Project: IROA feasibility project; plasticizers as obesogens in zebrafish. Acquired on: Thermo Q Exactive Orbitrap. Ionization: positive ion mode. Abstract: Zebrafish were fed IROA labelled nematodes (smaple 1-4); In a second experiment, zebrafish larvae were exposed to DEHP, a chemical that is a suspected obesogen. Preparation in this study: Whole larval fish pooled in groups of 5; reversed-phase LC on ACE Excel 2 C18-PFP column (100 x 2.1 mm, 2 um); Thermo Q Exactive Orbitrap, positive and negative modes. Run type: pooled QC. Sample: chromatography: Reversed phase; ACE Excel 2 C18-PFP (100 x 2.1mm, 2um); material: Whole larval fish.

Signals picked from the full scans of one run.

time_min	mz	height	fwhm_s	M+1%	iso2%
8.10	216.123	1.6e5	2	-	-
8.10	81.070	1.6e5	2	-	-
8.10	490.285	1.5e5	2	19	-
8.10	231.060	1.5e5	2	-	-
8.11	520.333	4.6e5	2	25	5
8.11	225.052	3.7e5	2	13	8
8.11	266.069	3.1e5	2	13	-
8.12	146.060	3.9e5	2	-	-
8.12	403.185	1.8e5	2	29	-
8.12	245.185	9.7e5	2	14	-
8.12	144.081	1.1e6	2	11	-
8.12	153.111	6.1e5	2	-	-
8.12	146.093	3.2e5	2	7	-
8.12	171.091	2.1e5	2	13	-
8.12	139.075	2.1e5	2	-	-
8.12	153.044	1.4e5	2	-	-
8.12	372.198	1.4e5	3	47	-
8.13	185.080	9.2e5	2	10	-
8.13	227.130	7.3e5	2	-	-
8.13	207.062	6.1e5	2	10	-
8.13	231.122	5.1e5	2	12	-
8.13	167.070	3.1e5	2	11	-
8.13	329.157	2.5e5	2	16	-
8.13	202.107	2.3e5	2	-	-
8.13	140.068	9.2e5	9	-	-
8.14	156.042	2.0e5	10	-	-
8.16	156.138	4.3e5	2	10	-
8.16	174.149	3.8e5	2	10	-
8.16	196.130	1.7e5	2	9	-
8.16	232.154	4.8e5	2	-	-
8.17	283.115	1.4e5	5	-	-
8.18	89.507	2.0e5	6	-	-
8.18	152.070	3.9e5	2	8	-
8.19	211.143	6.8e5	2	11	-
8.19	91.024	1.9e5	46	-	-
8.19	195.099	7.7e5	2	9	-
8.19	173.117	6.2e5	2	9	-
8.19	155.106	3.4e5	3	12	-
8.19	137.096	3.1e5	2	9	-
8.19	190.143	3.1e5	2	10	-
8.19	147.062	1.3e5	2	-	-
8.20	267.120	2.9e5	2	13	-
8.20	82.022	1.7e5	19	-	-
8.22	564.360	2.4e5	2	29	6
8.22	211.094	2.2e5	3	9	-
8.22	150.091	1.1e6	2	10	-
8.22	207.062	1.1e6	2	9	-
8.22	149.059	4.7e5	2	10	-
8.22	141.536	4.2e5	4	-	-
8.22	121.065	2.4e5	2	-	-
8.23	329.156	1.3e5	3	12	-
8.23	128.107	2.1e5	2	8	-
8.23	132.102	1.7e5	3	-	-
8.23	147.559	1.4e5	2	-	-
8.23	156.102	1.3e5	2	-	-
8.24	211.143	9.4e5	2	11	-
8.24	174.113	9.0e5	2	9	-
8.24	222.148	4.8e5	2	14	-
8.24	141.091	2.2e5	4	8	-
8.24	170.118	5.4e5	2	10	-
8.24	269.136	2.0e5	2	14	-
8.25	188.128	4.2e5	2	11	-
8.25	210.110	1.9e5	2	-	-
8.25	225.069	1.9e5	2	22	-
8.26	153.044	5.5e5	2	13	-
8.27	167.070	1.3e6	2	11	-
8.27	175.072	7.6e5	3	11	-
8.27	291.144	1.4e5	2	-	-
8.28	263.138	5.2e5	2	14	-
8.28	160.052	4.5e5	2	19	-
8.28	148.544	3.2e5	2	-	-
8.28	419.168	1.9e5	2	30	-
8.28	135.080	1.6e5	2	11	-
8.28	163.075	1.4e5	2	10	-
8.29	237.052	7.4e5	3	12	7
8.29	230.138	6.3e5	3	12	-
8.29	181.086	2.0e5	2	20	-
8.29	220.133	1.8e5	2	-	-
8.29	83.061	1.4e6	4	-	-
8.30	187.097	1.1e6	2	9	-
8.30	151.549	5.2e5	2	10	-
8.30	101.023	3.1e5	2	-	-
8.30	205.107	7.5e5	2	11	-
8.30	227.089	5.2e5	2	10	-
8.30	163.057	4.2e5	2	14	-
8.30	105.091	3.0e5	2	6	15
8.30	142.544	2.0e5	2	-	-
8.30	222.133	1.7e5	2	8	-
8.30	119.034	1.7e5	2	-	-
8.30	227.126	1.7e5	2	11	-
8.30	202.144	1.6e5	2	-	-
8.31	190.143	1.2e6	2	11	-
8.31	153.127	2.5e5	2	10	-
8.31	109.101	1.9e5	2	8	-
8.31	135.117	1.7e5	2	12	-
8.31	147.062	8.1e5	2	-	-
8.31	119.086	3.7e5	2	8	-
8.31	135.554	3.2e5	2	-	-
8.31	218.175	2.4e5	2	14	-
8.31	211.130	2.2e5	2	11	-
8.31	97.991	1.6e5	94	-	-
8.33	89.507	2.0e5	11	-	-
8.34	139.075	2.3e5	4	-	-
8.34	204.122	1.4e5	2	-	-
8.34	271.115	5.6e5	2	11	-
8.34	359.526	2.7e5	4	65	-
8.35	82.537	6.1e5	31	-	-
8.35	137.132	4.1e5	3	11	-
8.35	143.106	3.5e5	2	8	-
8.35	125.096	1.8e5	2	9	-
8.35	192.102	1.7e5	2	11	-
8.36	82.022	1.8e5	13	-	-
8.38	92.522	4.2e5	66	-	-
8.38	127.075	1.6e5	4	-	-
8.38	143.070	2.9e5	2	8	-
8.38	209.058	1.3e5	2	13	-
8.39	276.127	1.9e5	2	-	-
8.39	153.091	9.5e5	2	10	-
8.39	216.159	6.5e5	2	13	-
8.39	89.507	1.9e5	2	-	-
8.39	202.144	1.8e5	2	12	-
8.39	146.055	1.6e5	2	-	-
8.39	115.075	1.4e5	4	-	-
8.40	295.114	4.2e5	2	13	-
8.40	335.222	1.5e5	2	38	-
8.40	140.055	1.4e5	2	-	-
8.40	211.143	6.0e5	2	12	-
8.40	159.102	5.3e5	2	11	-
8.41	290.159	3.9e5	2	14	-
8.41	309.020	6.3e5	3	12	-
8.41	89.507	1.8e5	3	-	-
8.41	233.158	3.7e5	3	-	-
8.41	205.097	2.4e5	2	-	-
8.41	267.994	2.2e5	3	-	-
8.41	454.085	1.6e5	2	17	-
8.41	245.138	1.3e5	2	-	-
8.42	227.127	5.2e5	2	16	-
8.42	232.986	3.6e5	2	-	-
8.42	413.057	3.0e5	2	22	5
8.42	411.133	1.7e5	2	-	-
8.42	122.030	1.6e5	2	-	-
8.42	258.018	1.4e5	2	-	-
8.42	95.086	1.3e6	2	8	-
8.42	133.538	1.1e6	3	-	-
8.42	216.123	1.0e6	2	13	-
8.42	79.054	6.9e5	2	7	-
8.42	143.045	6.1e5	2	-	-
8.42	225.052	5.2e5	3	-	-
8.42	118.065	4.9e5	2	6	-
8.42	373.184	2.6e5	1	20	-
8.42	226.584	2.4e5	2	30	-
8.42	134.555	1.9e5	2	-	-
8.42	141.525	1.8e5	3	-	-
8.42	131.036	1.6e5	3	-	-
8.42	218.138	9.4e5	3	-	-
8.42	163.057	9.1e5	2	16	-
8.42	299.114	8.9e5	1	26	-
8.42	101.023	6.3e5	2	-	-
8.42	266.069	4.5e5	3	12	-
8.42	599.145	2.8e5	2	27	-
8.42	266.137	2.7e5	2	18	-
8.42	419.074	2.7e5	2	18	-
8.42	162.038	2.5e5	3	20	-
8.42	156.048	2.2e5	2	-	-
8.42	198.081	1.5e5	2	40	-
8.42	282.041	1.5e5	2	-	-
8.43	143.106	8.6e5	2	8	-
8.43	146.063	4.6e5	2	-	-
8.43	174.565	3.8e5	2	-	-
8.43	247.128	3.4e5	2	16	-
8.43	246.133	2.4e5	2	-	-
8.43	230.138	2.4e5	3	-	-
8.43	111.541	2.3e5	4	-	-
8.43	251.185	1.8e5	4	-	-
8.43	273.167	1.6e5	5	-	-
8.43	134.040	1.4e5	2	-	-
8.43	201.112	1.4e6	2	12	-
8.43	219.122	8.3e5	2	11	-
8.43	183.102	6.5e5	2	12	-
8.43	264.196	5.5e5	2	18	-
8.43	125.096	4.0e5	2	15	-
8.43	79.018	1.1e6	46	-	-
8.43	241.104	4.9e5	2	12	-
8.43	395.168	4.0e5	3	-	-
8.43	168.110	1.6e5	2	26	-
8.43	231.060	1.4e5	3	-	-
8.44	145.046	1.6e5	3	-	-
8.44	149.552	1.5e5	2	-	-
8.45	88.023	5.4e5	21	-	-
8.45	167.106	2.1e5	3	-	-
8.45	271.115	2.9e5	2	14	-
8.47	133.064	4.6e5	2	-	-
8.47	145.122	3.9e5	2	11	-
8.47	169.076	1.9e5	2	14	-
8.47	142.070	1.6e5	2	-	-
8.47	215.127	1.2e6	2	11	-
8.47	197.117	3.7e5	2	13	-
8.47	156.559	3.6e5	2	18	-
8.47	233.137	3.3e5	2	13	-
8.47	255.119	2.3e5	2	15	-
